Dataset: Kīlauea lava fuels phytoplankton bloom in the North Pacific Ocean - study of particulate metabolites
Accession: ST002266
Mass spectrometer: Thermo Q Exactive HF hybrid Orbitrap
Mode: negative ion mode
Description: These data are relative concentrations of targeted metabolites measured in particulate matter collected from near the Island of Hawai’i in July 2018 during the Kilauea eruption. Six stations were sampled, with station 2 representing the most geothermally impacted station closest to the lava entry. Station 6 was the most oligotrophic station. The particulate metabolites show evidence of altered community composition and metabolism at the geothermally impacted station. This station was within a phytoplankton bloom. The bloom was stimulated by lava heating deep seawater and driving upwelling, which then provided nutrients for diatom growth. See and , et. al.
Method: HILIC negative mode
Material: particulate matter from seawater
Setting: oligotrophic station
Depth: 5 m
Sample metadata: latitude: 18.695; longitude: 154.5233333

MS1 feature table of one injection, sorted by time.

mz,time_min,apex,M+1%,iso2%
259.8397,15.06,1.5e5,-,-
258.8743,15.06,1.4e5,-,-
60.9475,15.07,2.2e5,-,-
249.9704,15.07,1.4e5,-,-
73.0283,15.10,1.7e5,-,-
257.8778,15.12,2.0e5,-,-
127.8962,15.12,1.9e5,-,-
129.0910,15.12,1.2e5,-,-
227.7109,15.13,1.8e5,-,-
165.9350,15.13,1.4e5,-,-
60.9666,15.16,2.3e5,-,-
96.9085,15.16,1.4e5,-,-
61.0168,15.18,2.1e5,-,-
385.8181,15.18,1.6e5,-,-
149.0082,15.18,1.1e5,-,-
140.9326,15.18,9.3e4,-,-
227.7076,15.19,1.7e5,-,-
60.9738,15.19,1.1e5,-,-
61.1145,15.21,3.6e5,-,-
180.9120,15.21,2.1e5,-,-
108.9363,15.21,1.1e5,-,-
83.0239,15.24,3.2e5,-,-
326.8480,15.24,1.5e5,-,-
95.9791,15.24,1.4e5,-,-
61.0090,15.24,1.1e5,-,-
435.3023,15.24,1.1e5,-,-
104.9852,15.24,1.1e5,-,-
443.7899,15.24,1.0e5,-,-
196.8849,15.26,2.8e5,-,-
176.9326,15.26,1.6e5,-,-
210.9079,15.27,2.3e5,-,-
133.9841,15.29,2.8e5,-,-
276.8658,15.29,1.5e5,-,-
386.8167,15.29,1.4e5,-,-
214.0802,15.30,2.6e5,-,-
350.8674,15.30,1.1e5,-,-
141.0005,15.32,1.5e5,-,-
156.9260,15.32,9.0e4,-,-
506.7554,15.32,8.7e4,-,-
334.8367,15.32,8.4e4,-,-
116.9334,15.33,1.9e5,-,-
214.8324,15.33,1.4e5,-,-
134.8643,15.33,1.0e5,-,-
288.8491,15.33,9.1e4,-,-
94.9559,15.35,1.7e5,-,-
397.8019,15.35,1.4e5,-,-
326.3498,15.35,9.2e4,-,-
284.8546,15.35,8.7e4,-,-
456.7715,15.35,7.5e4,-,-
149.0082,15.35,6.9e4,-,-
166.0536,15.36,3.3e5,-,-
252.9148,15.36,2.1e5,-,-
132.8669,15.36,1.9e5,-,-
107.0351,15.38,2.9e5,-,-
132.0556,15.38,2.1e5,-,-
196.9276,15.38,1.6e5,-,-
91.0290,15.38,9.3e4,-,-
376.8138,15.38,8.2e4,-,-
93.9594,15.38,8.1e4,-,-
218.9441,15.39,1.1e5,-,-
89.0232,15.39,9.5e4,-,-
117.0183,15.39,8.3e4,-,-
60.9668,15.41,1.6e5,-,-
60.9789,15.41,1.3e5,-,-
103.9885,15.41,1.0e5,-,-
61.0358,15.43,1.7e5,-,-
228.0700,15.43,8.9e4,-,-
87.0076,15.43,7.6e4,-,-
211.2823,15.43,6.3e4,-,-
149.9618,15.43,4.8e4,-,-
98.9657,15.44,2.7e5,-,-
287.8502,15.44,1.2e5,-,-
105.9349,15.44,9.0e4,-,-
140.9646,15.46,7.5e4,-,-
61.0270,15.47,1.7e5,-,-
228.8799,15.47,8.4e4,-,-
248.8706,15.49,6.4e4,-,-
227.7046,15.50,1.3e5,-,-
326.8482,15.50,8.6e4,-,-
247.8715,15.50,8.3e4,-,-
94.9630,15.50,7.3e4,-,-
284.8549,15.50,7.0e4,-,-
174.9407,15.53,8.2e4,-,-
103.0390,15.59,7.4e4,-,-
129.0546,15.61,5.8e4,-,-
88.9869,15.63,2.1e5,-,-
61.0096,15.63,1.2e5,-,-
227.8816,15.63,9.4e4,-,-
150.9585,15.63,7.8e4,-,-
253.9220,15.64,6.6e4,-,-
96.7137,15.64,5.6e4,-,-
61.0058,15.66,8.9e4,-,-
345.8221,15.66,8.5e4,-,-
284.8551,15.66,7.4e4,-,-
258.8745,15.67,6.9e4,-,-
148.1124,15.67,6.3e4,-,-
61.0273,15.69,1.8e5,-,-
128.9670,15.69,1.0e5,-,-
60.9668,15.70,1.4e5,-,-
317.8283,15.70,9.8e4,-,-
